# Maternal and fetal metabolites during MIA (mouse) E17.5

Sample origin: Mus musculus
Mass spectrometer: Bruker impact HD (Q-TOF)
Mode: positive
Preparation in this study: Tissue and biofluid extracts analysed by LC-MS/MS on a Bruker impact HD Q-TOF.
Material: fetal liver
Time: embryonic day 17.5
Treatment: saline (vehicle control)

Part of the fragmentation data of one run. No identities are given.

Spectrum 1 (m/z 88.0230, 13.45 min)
86.006,100
77.997,82
77.497,56

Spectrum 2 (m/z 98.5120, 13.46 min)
96.009,100
87.004,79

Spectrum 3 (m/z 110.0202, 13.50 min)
87.004,100
96.009,72
99.014,25
98.014,9
78.001,6
110.020,6
105.015,6
99.948,5
106.014,4

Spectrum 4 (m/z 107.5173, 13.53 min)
93.020,100
84.015,41
87.002,30
96.011,22
95.012,19
105.053,13
86.002,12
98.009,12
105.030,11
88.909,10
84.958,8
88.951,6
97.950,5
97.990,5

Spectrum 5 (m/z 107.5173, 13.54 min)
93.020,100
86.007,60
95.011,25
87.003,20
96.010,16
105.024,14
106.015,13
90.949,12
88.953,12
75.009,11
92.998,11
96.024,10
97.955,10
84.015,8

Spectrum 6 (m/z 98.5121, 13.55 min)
96.009,100
87.004,99
95.010,11
97.008,7
86.007,6

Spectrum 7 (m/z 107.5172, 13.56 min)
93.020,100
86.008,57
105.027,44
75.963,20
84.013,19
96.027,19
96.009,17
102.022,16
87.003,14
100.988,12
98.898,9
97.951,7

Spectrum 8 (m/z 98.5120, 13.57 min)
96.009,100
87.004,76
90.949,12
86.005,7
97.010,4

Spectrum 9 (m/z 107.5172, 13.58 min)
93.020,100
86.007,47
95.011,24
98.016,23
85.978,11
77.999,10
100.988,7
90.896,6

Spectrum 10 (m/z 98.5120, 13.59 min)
96.009,100
87.004,84
78.000,7
95.012,6
90.947,5
97.009,5

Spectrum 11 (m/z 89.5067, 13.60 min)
87.004,100
86.009,5

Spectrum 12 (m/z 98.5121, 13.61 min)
87.003,100
96.009,91
95.012,8
86.005,6
88.005,6
90.947,5

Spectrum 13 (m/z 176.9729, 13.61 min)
149.013,100
167.027,36
130.999,34
176.970,17
135.932,13
128.953,10
84.960,9
126.991,8
153.936,8
116.986,7
163.939,7
158.955,7
171.949,7
119.051,7

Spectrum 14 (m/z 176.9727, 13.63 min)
149.013,100
167.022,48
130.999,31
135.946,19
128.952,16
112.032,13
176.973,11
86.957,10
153.966,10
98.972,9
156.052,9
158.960,8
162.973,8
166.994,8

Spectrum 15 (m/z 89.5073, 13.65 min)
87.004,100
86.008,11

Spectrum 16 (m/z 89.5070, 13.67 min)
87.004,100
77.999,6
86.007,4

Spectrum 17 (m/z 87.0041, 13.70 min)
87.001,100
84.012,91

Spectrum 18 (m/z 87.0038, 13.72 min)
84.006,100
75.008,94

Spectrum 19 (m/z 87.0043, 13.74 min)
87.002,100
74.976,66

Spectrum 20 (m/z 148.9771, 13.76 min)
132.104,100
106.083,36
130.013,36
130.081,33
126.971,32
140.950,31
131.973,30
90.948,29
134.097,26
108.914,25
108.957,22
129.957,21
128.960,20
137.027,18

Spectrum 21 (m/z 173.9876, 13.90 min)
150.012,100
149.942,63
167.953,32
132.005,21
151.986,16
122.020,13
150.949,12
131.929,12
148.977,12
89.958,11
151.938,10
97.098,10
132.930,10
143.997,10

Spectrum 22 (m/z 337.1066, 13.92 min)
337.106,100
314.861,20
317.059,14
310.853,13
335.174,12
323.891,12
191.010,11
291.007,11
321.879,11
263.005,11
264.877,10
305.900,10
236.982,10
245.961,10

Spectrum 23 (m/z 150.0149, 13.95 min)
150.017,100
141.964,95
144.984,63
84.083,56
132.106,56
147.027,52
128.986,48
140.951,46
100.022,33
126.973,30
134.098,30
113.954,24
135.966,24
127.971,22

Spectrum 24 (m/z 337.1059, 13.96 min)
337.107,100
231.908,13
333.371,13
317.840,13
222.914,12
324.970,11
158.963,11
177.005,11
298.853,11
191.958,10
151.098,10
253.918,10
229.870,9
278.216,9

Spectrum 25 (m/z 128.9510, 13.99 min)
128.949,100
90.948,43
110.022,30
117.018,28
118.966,21
84.081,18
88.968,17
118.944,12
107.955,11
114.963,11
111.966,11
120.966,8
118.850,7

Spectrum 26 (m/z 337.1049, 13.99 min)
337.103,100
288.901,15
300.239,14
284.882,12
263.007,12
273.002,11
284.186,11
204.993,10
315.934,10
244.893,10
290.920,10
292.980,10
151.011,10
175.048,10

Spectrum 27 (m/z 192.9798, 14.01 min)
192.978,100
164.986,69
134.976,15
133.964,12
116.963,9
170.974,6
168.943,5
148.987,5
155.979,5
102.945,5
165.984,5
166.984,5
99.987,5
147.028,5

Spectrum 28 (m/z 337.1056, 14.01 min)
337.106,100
211.894,14
187.043,13
97.063,12
304.971,11
136.063,11
250.840,11
165.978,11
301.919,10
233.029,9
159.972,9
227.951,9
259.995,8
266.905,8

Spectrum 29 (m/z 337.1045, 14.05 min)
337.105,100
151.008,30
251.889,18
335.144,17
320.069,16
260.008,14
270.924,13
275.971,13
226.903,12
247.997,12
229.994,11
290.003,11
292.884,11
218.020,10

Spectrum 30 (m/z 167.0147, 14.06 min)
84.958,100
162.007,42
143.995,26
102.967,14
115.969,11
156.975,9
163.011,9
149.082,8
164.972,8
131.957,8
89.053,8
126.966,7
142.982,7
145.996,7

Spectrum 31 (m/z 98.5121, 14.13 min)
87.005,100
96.010,71
95.005,28
95.990,25
77.996,23
88.024,16
92.084,11

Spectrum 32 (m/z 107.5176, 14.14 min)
93.019,100
105.034,24
85.049,13
95.000,11
102.021,9

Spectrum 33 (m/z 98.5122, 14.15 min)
87.004,100
96.009,86
97.010,9

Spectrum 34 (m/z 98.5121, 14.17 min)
96.010,100
87.004,42
96.997,17
95.012,11
86.000,9
90.946,8

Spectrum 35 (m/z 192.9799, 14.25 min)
192.980,100
164.985,68
123.965,15
160.959,14
117.000,11
100.968,11
148.985,11
170.970,10
90.946,10
145.978,10
176.132,10
114.947,9
143.027,9
165.988,9

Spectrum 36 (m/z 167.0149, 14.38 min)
84.959,100
143.996,30
162.011,19
149.017,17
143.975,14
121.968,13
126.099,10
163.008,9
147.032,9
149.092,7
85.092,7
102.971,7
165.135,7
84.885,6

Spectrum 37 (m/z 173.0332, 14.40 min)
150.015,100
115.036,37
148.973,22
130.963,17
112.010,13
146.087,11
167.947,11
150.977,10
155.072,9
164.983,8
165.020,7
153.959,7
83.083,6
155.027,5

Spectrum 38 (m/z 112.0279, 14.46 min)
112.027,100
93.021,31
99.024,21
100.015,18
97.010,17
100.995,11
109.033,11
108.959,10
84.013,9
106.015,9
88.011,8
98.008,8
100.876,5
90.946,4

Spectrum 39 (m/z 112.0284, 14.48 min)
112.029,100
93.021,32
97.028,9
98.004,9
98.948,8
84.016,8
90.939,7
97.012,7
88.023,7
99.021,7
93.001,6
108.932,5

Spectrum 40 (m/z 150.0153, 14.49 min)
150.016,100
128.022,53
132.098,48
147.000,40
140.953,33
110.005,28
80.051,23
105.033,20
131.946,20
132.003,20
81.066,19
132.995,18
90.973,12
146.126,10

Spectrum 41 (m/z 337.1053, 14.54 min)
337.107,100
263.002,15
171.925,8
291.965,8
235.835,8
281.011,8
118.919,7
307.121,7
287.032,7
184.941,6
148.064,6
216.980,6
149.015,6
189.016,6

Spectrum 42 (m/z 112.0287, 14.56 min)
112.029,100
99.016,18
97.012,14
88.027,12
90.947,9
83.046,9

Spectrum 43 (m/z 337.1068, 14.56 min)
337.106,100
210.960,12
244.952,12
168.959,9
218.926,9
164.992,8
194.941,8
207.014,8
275.015,7
264.957,7
213.949,7
242.921,7
245.961,7
216.008,6

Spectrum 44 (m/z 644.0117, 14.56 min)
644.011,100
149.013,28
421.768,15
433.858,14
329.839,13
445.872,13
553.578,13
528.830,12
316.002,12
481.709,12
142.024,10
464.356,10
495.924,10
598.783,10

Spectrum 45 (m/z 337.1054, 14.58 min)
337.105,100
244.954,12
288.004,9
234.901,8
269.990,8
300.954,8
198.204,8
307.930,7
264.045,7
259.863,6
195.025,6
267.040,6
273.994,6
335.287,6

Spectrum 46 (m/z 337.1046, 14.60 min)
337.103,100
263.008,25
233.036,13
320.996,13
245.006,12
244.943,10
238.020,10
277.027,10
164.986,9
131.003,8
251.849,8
286.022,8
254.932,7
290.835,7

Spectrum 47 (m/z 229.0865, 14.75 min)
204.968,100
186.965,31
181.953,19
187.960,19
124.025,17
229.087,15
135.944,13
192.011,13
136.952,12
159.967,12
114.969,12
145.926,10
209.060,10
146.997,9
